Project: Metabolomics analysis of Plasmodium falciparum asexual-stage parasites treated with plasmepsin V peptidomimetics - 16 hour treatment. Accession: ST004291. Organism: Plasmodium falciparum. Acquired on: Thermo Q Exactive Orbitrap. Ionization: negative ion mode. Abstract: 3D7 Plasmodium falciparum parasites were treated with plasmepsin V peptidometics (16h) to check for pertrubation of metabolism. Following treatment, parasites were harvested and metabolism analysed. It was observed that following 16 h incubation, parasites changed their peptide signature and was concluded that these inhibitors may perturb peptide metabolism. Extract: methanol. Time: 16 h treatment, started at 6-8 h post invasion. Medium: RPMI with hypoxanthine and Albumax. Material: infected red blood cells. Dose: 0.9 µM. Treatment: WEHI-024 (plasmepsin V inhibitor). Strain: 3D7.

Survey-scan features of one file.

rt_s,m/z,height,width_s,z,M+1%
956,616.640,4.7e4,10,-,-
957,374.793,2.5e5,20,-,-
957,446.724,2.0e5,18,-,-
957,317.058,1.7e5,13,-,-
957,236.881,1.4e5,20,-,-
957,474.752,1.1e5,17,-,-
957,746.598,8.7e4,20,-,-
957,822.523,7.2e4,17,-,-
957,174.918,7.1e4,16,-,-
957,290.849,5.6e4,14,-,-
957,96.976,5.6e4,17,-,-
957,158.025,5.5e4,11,-,-
957,303.095,5.5e4,9,-,-
957,355.014,5.4e4,11,-,-
957,615.644,5.2e4,11,-,-
957,634.626,4.7e4,14,-,-
958,136.924,1.7e5,15,-,-
958,448.726,9.6e4,15,-,-
958,550.660,9.4e4,47,-,-
958,646.640,9.2e4,23,-,-
958,754.569,8.8e4,10,-,-
958,716.610,7.8e4,11,-,-
958,290.804,6.5e4,11,-,-
958,206.947,6.4e4,27,-,-
958,722.566,6.2e4,10,-,-
958,652.611,5.4e4,13,-,-
959,444.747,2.5e5,11,-,-
959,310.812,2.2e5,14,-,-
959,254.846,1.8e5,13,-,-
959,546.681,1.7e5,25,-,-
959,582.658,1.2e5,16,-,-
959,713.476,7.7e4,22,-,-
959,484.702,7.7e4,8,-,-
959,261.137,7.1e4,9,-,-
959,366.779,6.5e4,14,-,-
959,504.691,6.4e4,16,-,-
959,682.619,5.9e4,11,-,-
959,640.702,5.9e4,6,-,-
959,370.834,5.2e4,8,-,-
960,214.892,2.2e5,12,-,-
960,482.703,1.8e5,12,-,-
960,620.616,1.6e5,16,-,-
960,580.680,1.6e5,12,-,-
960,656.593,1.4e5,12,-,-
960,234.899,1.4e5,11,-,-
960,292.923,1.2e5,7,-,-
960,542.726,1.2e5,9,-,-
960,504.769,1.1e5,11,-,-
960,466.812,8.6e4,8,-,-
960,410.770,6.4e4,11,-,-
960,792.526,6.2e4,14,-,-
960,428.857,5.9e4,5,-,-
960,832.478,5.7e4,6,-,-
960,506.745,5.6e4,11,-,-
960,208.903,5.6e4,14,-,-
960,932.429,5.0e4,10,-,-
960,665.623,5.0e4,8,-,-
960,958.448,4.8e4,18,-,-
960,688.582,4.7e4,12,1,45
961,502.693,1.3e5,21,-,-
961,658.589,9.3e4,11,-,-
961,538.669,8.9e4,13,-,-
961,544.700,8.9e4,17,-,-
961,856.509,8.5e4,14,-,-
961,213.908,8.4e4,5,-,-
961,586.636,8.3e4,16,-,-
961,820.531,8.3e4,18,-,-
961,622.614,7.4e4,13,-,-
961,830.483,7.3e4,10,-,-
961,720.574,7.1e4,13,-,-
961,930.441,6.0e4,10,-,-
961,157.941,6.0e4,6,-,-
961,896.462,5.9e4,9,-,-
961,388.781,5.4e4,6,-,-
961,996.408,5.3e4,13,-,-
961,357.000,5.0e4,5,-,-
961,702.591,4.6e4,8,-,-
962,364.781,2.3e5,15,-,-
962,508.726,1.9e5,16,-,-
962,178.916,1.7e5,14,-,-
962,134.047,1.5e5,19,-,-
962,116.976,1.3e5,6,-,-
962,96.959,1.2e5,6,-,-
962,330.802,1.1e5,29,-,-
962,333.060,1.1e5,11,-,-
962,96.982,9.3e4,6,-,-
962,160.976,8.5e4,5,-,-
962,98.974,8.3e4,12,-,-
962,256.863,8.0e4,12,-,-
962,96.978,6.7e4,9,-,-
962,858.501,6.3e4,9,-,-
962,160.968,6.2e4,26,-,-
962,782.575,5.9e4,18,-,-
962,794.514,5.7e4,11,-,-
962,1032.383,4.7e4,12,-,-
963,198.924,2.3e5,16,-,-
963,618.637,1.7e5,12,-,-
963,154.934,9.8e4,13,-,-
963,219.062,4.7e4,11,-,-
964,384.771,6.4e4,10,-,-
964,193.035,5.8e4,13,-,-
964,756.561,5.8e4,10,-,-
964,884.515,4.6e4,13,-,-
965,466.716,1.2e5,41,-,-
965,894.467,5.9e4,4,-,-
965,579.671,5.6e4,17,-,-
965,227.167,5.5e4,11,-,-
965,483.009,5.3e4,9,-,-
965,160.924,5.2e4,13,-,-
966,679.628,4.9e4,14,-,-
966,886.505,4.7e4,5,-,-
967,445.053,2.1e5,14,1,16
967,337.821,5.5e4,17,-,-
968,98.949,7.2e4,4,-,-
968,647.636,4.8e4,19,-,-
969,191.056,5.7e4,16,-,-
970,684.598,1.1e5,23,-,-
970,612.659,8.4e4,7,-,-
970,711.620,5.0e4,13,-,-
970,678.637,4.7e4,9,-,-
970,232.130,4.7e4,10,-,-
971,116.968,8.5e4,14,-,-
971,98.949,7.9e4,22,-,-
971,786.548,6.2e4,34,-,-
971,182.970,5.9e4,12,-,-
971,686.584,5.2e4,40,-,-
972,101.024,1.6e5,15,-,-
972,772.622,5.4e4,21,-,-
972,561.683,4.8e4,8,-,-
973,116.948,9.5e4,14,-,-
973,650.616,8.1e4,9,-,-
973,592.680,7.1e4,12,-,-
974,548.660,1.6e5,48,-,-
974,560.687,6.8e4,19,-,-
974,812.563,5.8e4,33,1,40
974,660.645,5.4e4,12,-,-
974,661.640,5.0e4,17,-,-
975,748.582,1.2e5,37,1,26
975,573.701,6.7e4,8,-,-
977,710.622,1.1e5,48,-,-
977,542.699,5.0e4,13,-,-
977,260.125,4.9e4,18,-,-
978,492.723,4.6e4,13,-,-
979,848.539,6.6e4,23,-,-
979,523.720,6.0e4,13,-,-
979,642.660,5.2e4,14,-,-
980,648.621,1.3e5,44,-,-
981,116.974,5.2e4,7,-,-
981,611.662,5.0e4,14,-,-
982,674.649,1.5e5,47,-,-
982,712.611,1.1e5,40,-,-
982,612.650,9.7e4,12,1,28
982,116.952,8.2e4,15,-,-
982,432.738,7.4e4,43,-,-
983,598.732,7.3e4,49,-,-
984,269.088,2.1e5,13,1,14
984,149.046,5.2e4,19,-,-
984,738.644,5.0e4,35,-,-
984,662.632,4.8e4,19,-,-
984,574.688,1.3e5,45,-,-
984,524.714,6.9e4,31,-,-
984,850.525,6.4e4,28,-,-
984,614.642,6.2e4,35,-,-
984,133.034,6.1e4,18,-,-
984,624.673,5.1e4,21,-,-
985,636.688,1.7e5,44,1,20
985,612.644,1.1e5,27,-,-
985,514.681,8.6e4,40,-,-
985,774.611,6.2e4,37,1,53
986,736.646,9.1e4,33,-,-
986,116.969,8.1e4,15,-,-
986,505.735,6.0e4,14,-,-
986,133.006,5.2e4,10,-,-
987,133.025,1.0e5,13,-,-
987,133.031,5.1e4,6,-,-
988,638.687,9.2e4,41,-,-
988,676.643,9.0e4,35,-,-
988,116.951,5.6e4,16,-,-
989,512.684,1.4e5,44,-,-
989,203.067,1.3e5,13,-,-
989,476.726,8.4e4,46,-,-
989,170.970,7.1e4,13,-,-
989,105.936,5.6e4,252,-,-
989,392.783,4.8e4,34,-,-
990,319.044,2.0e5,25,1,11
990,474.726,1.7e5,50,-,-
990,538.728,1.2e5,45,-,-
990,500.773,5.0e4,53,-,-
991,714.601,5.7e4,29,-,-
993,567.058,5.4e4,23,-,-
993,698.690,4.7e4,23,-,-
994,603.004,1.4e5,15,1,22
994,576.685,6.8e4,36,-,-
995,642.660,5.0e4,9,-,-
995,289.116,5.0e4,13,-,-
995,643.653,5.0e4,14,-,-
996,282.021,1.2e5,14,-,-
998,261.029,1.6e5,17,1,6
998,160.974,5.0e4,14,-,-
999,116.974,6.1e4,6,-,-
1006,743.073,5.4e4,17,-,-
1009,189.052,8.7e4,14,-,-
1010,742.070,1.8e5,16,-,-
1011,349.055,6.2e4,25,-,-
1011,296.979,5.7e4,15,-,-
1018,425.081,1.0e5,14,1,19
1018,279.013,9.1e4,16,-,-
1019,420.800,7.6e4,43,-,-
1019,316.969,7.5e4,14,-,-
1019,354.925,6.5e4,16,-,-
1019,352.945,5.2e4,16,-,-
1019,454.880,4.8e4,15,-,-
1020,359.120,8.5e4,10,1,18
1021,161.046,7.9e4,23,-,-
1027,394.777,5.7e4,39,-,-
1028,358.800,8.8e4,47,-,-
1029,320.845,9.3e4,44,-,-
1031,276.854,1.0e5,57,-,-
1031,312.831,5.7e4,54,-,-
1032,356.820,6.4e4,32,-,-
1035,132.030,2.2e5,16,1,3
1035,212.992,5.2e4,12,-,-
1036,304.079,5.5e4,14,-,-
1036,490.307,5.0e4,78,-,-
1038,241.012,1.7e5,13,1,9
1038,413.978,8.2e4,14,1,17
1038,222.885,5.0e4,70,-,-
1039,247.057,7.8e4,13,-,-
1039,727.013,5.2e4,18,-,-
1040,376.023,1.7e5,13,1,12
1041,515.330,2.4e5,85,-,-
1041,489.305,1.8e5,84,-,-
1042,725.014,1.6e5,15,1,31
1042,488.309,1.4e5,89,-,-
1043,860.948,4.6e4,16,1,39
1044,687.058,2.9e5,14,1,30
1044,785.037,1.1e5,14,1,34
1044,709.037,8.4e4,14,1,32
1044,713.476,8.1e4,24,-,-
1044,822.990,7.6e4,15,1,37
1044,617.357,5.6e4,17,1,40
1045,747.081,1.3e5,15,1,33
1045,633.128,1.3e5,13,1,26
1045,671.083,1.1e5,14,1,29
1045,709.126,1.0e5,15,1,36
1051,222.942,1.9e5,19,-,-
1053,317.147,1.0e5,17,-,-
1053,358.875,4.7e4,20,-,-
1055,256.864,1.8e5,60,-,-
1055,236.024,1.4e5,17,1,8
1055,203.104,1.3e5,15,1,12
1055,206.968,6.0e4,23,-,-
1056,320.920,6.8e4,23,-,-
1058,292.842,8.1e4,38,-,-
1061,232.903,1.7e5,61,-,-
1061,138.942,1.6e5,76,-,-
1064,274.866,6.6e4,40,-,-
1064,290.839,5.6e4,55,-,-
1066,172.917,2.2e5,71,-,-
1066,247.057,1.8e5,14,1,9
1066,240.890,1.0e5,39,-,-
1066,200.942,9.5e4,75,-,-
1066,260.125,7.8e4,16,-,-
1066,156.952,6.0e4,57,-,-
1066,270.849,5.2e4,43,-,-
1066,169.098,4.8e4,101,-,-
1067,505.989,1.6e5,84,-,-
1067,261.073,5.7e4,25,1,8
1068,236.874,7.4e4,44,-,-
1068,260.880,5.5e4,40,-,-
1069,174.918,2.1e5,48,-,-
1069,90.971,1.2e5,40,-,-
1071,208.894,1.3e5,45,-,-
1072,588.076,6.3e4,16,1,22
1074,194.947,1.7e5,73,-,-
1074,216.929,1.2e5,44,-,-
1075,204.914,1.5e5,48,-,-
1075,180.952,6.0e4,53,-,-
1078,136.962,6.6e4,51,-,-
1080,176.936,7.4e4,58,-,-
1081,174.947,1.3e5,59,-,-
1081,192.920,9.2e4,45,-,-
1081,158.944,7.4e4,45,-,-
1082,90.971,1.4e5,30,-,-
1082,172.958,6.4e4,48,-,-
1082,308.058,5.2e4,43,-,-
1083,118.952,5.6e4,50,-,-
1083,222.915,4.7e4,47,-,-
1090,188.957,5.3e4,15,-,-
1092,244.953,5.6e4,13,-,-
1094,541.324,2.0e5,27,1,33
1094,264.942,1.2e5,31,-,-
1095,254.875,6.8e4,40,-,-
1096,232.893,1.1e5,39,-,-
1098,168.981,5.7e4,41,-,-
1099,190.883,4.6e4,39,-,-
1103,98.956,6.8e4,10,-,-
1104,90.971,1.3e5,21,-,-
1105,328.924,4.9e4,14,-,-
1107,275.018,1.1e5,19,-,-
1107,312.950,6.1e4,16,-,-
1109,551.298,1.8e5,30,-,-
1109,152.987,6.3e4,43,-,-
1110,388.935,1.6e5,14,1,5
1110,604.071,9.8e4,14,1,23
1110,511.966,8.5e4,16,1,18
1110,495.994,5.1e4,18,-,-
1111,376.044,2.9e5,16,1,11
1111,489.984,2.3e5,16,-,-
1111,392.017,2.0e5,14,1,12
1111,413.998,5.7e4,15,-,-
1111,372.985,5.3e4,16,-,-
1112,176.527,1.8e5,14,2,14
1112,552.298,4.8e4,28,-,-
1113,474.011,2.8e5,15,1,15
1113,282.953,2.0e5,18,-,-
1113,571.980,9.8e4,13,1,20
1113,270.926,6.9e4,25,-,-
1113,709.132,6.1e4,10,1,36
1113,272.914,5.4e4,19,-,-
1113,491.983,4.7e4,11,-,-
1114,587.952,1.0e5,13,-,-
1114,609.937,8.9e4,15,1,24
1114,550.001,6.4e4,13,-,-
1114,593.963,6.3e4,14,-,-
1114,254.904,5.2e4,25,-,-
1115,129.020,5.8e4,20,-,-
1116,174.937,2.3e5,23,-,-
1116,173.009,1.4e5,14,1,4
1116,200.987,1.0e5,58,-,-
1116,246.977,8.3e4,17,-,-
1116,777.468,5.2e4,27,-,-
1116,707.906,5.0e4,13,-,-
1117,196.932,1.0e5,14,-,-
1117,404.044,8.2e4,37,-,-
1117,218.905,7.1e4,20,-,-
1117,176.917,5.6e4,14,-,-
1118,314.877,1.0e5,12,-,-
1118,195.926,8.1e4,13,-,-
1118,234.880,6.0e4,21,-,-
1119,323.128,1.7e5,23,-,-
1119,98.956,1.4e5,19,-,-
1119,352.833,1.0e5,17,-,-
1119,336.858,9.1e4,11,-,-
1120,308.047,8.8e4,35,1,7
1120,330.845,7.6e4,11,-,-
1120,330.852,7.4e4,16,-,-
1120,136.940,6.5e4,38,-,-
1121,186.965,1.0e5,33,-,-
1121,232.874,8.4e4,19,-,-
1121,472.785,5.7e4,17,-,-
1121,180.943,5.5e4,40,-,-
1122,138.971,2.5e5,36,-,-
1122,450.802,6.0e4,14,-,-
1123,174.909,1.4e5,57,-,-
1123,158.935,1.2e5,109,-,-
1123,136.953,4.7e4,20,-,-
1123,254.855,4.7e4,13,-,-
1124,134.916,2.6e5,51,-,-
1124,216.919,2.1e5,85,-,-
1124,192.910,1.2e5,215,-,-
1124,254.865,1.0e5,50,-,-
1125,152.918,2.6e5,66,-,-
1126,208.884,6.4e4,58,-,-
1126,208.938,5.8e4,37,-,-
1126,238.901,4.9e4,86,-,-
1130,315.157,5.7e4,23,1,20
1134,90.971,1.6e5,14,-,-
1140,422.088,2.3e5,14,1,15
1140,90.971,1.7e5,7,-,-
1141,220.888,4.7e4,84,-,-
1143,174.918,8.0e4,96,-,-
1144,90.971,1.7e5,5,-,-
1144,304.079,1.3e5,14,1,12
1144,542.328,8.6e4,34,-,-
1154,304.061,4.7e4,18,-,-
1157,200.942,4.9e4,124,-,-
1163,138.942,8.1e4,114,-,-
1164,90.971,2.0e5,23,-,-
1166,216.929,7.3e4,112,-,-
1169,274.867,4.7e4,131,-,-
1171,158.944,9.5e4,138,-,-
1173,473.312,5.1e4,109,-,-
1173,328.059,4.8e4,110,-,-
1173,224.917,4.6e4,119,-,-
1175,180.952,6.0e4,131,-,-
1176,325.185,5.3e4,222,1,21
1177,311.169,6.8e4,191,-,-
1178,204.914,1.1e5,137,-,-
1179,515.330,1.4e5,129,-,-
1179,488.309,9.8e4,112,-,-
1179,261.138,5.0e4,105,1,11
1180,208.894,6.1e4,150,-,-
1181,90.971,2.1e5,16,-,-
1184,294.180,5.1e4,253,-,-
1184,240.891,5.0e4,102,-,-
1188,122.968,8.5e4,168,-,-
1188,188.940,5.8e4,146,-,-
1189,140.978,6.2e4,169,-,-
1191,90.971,2.2e5,9,-,-
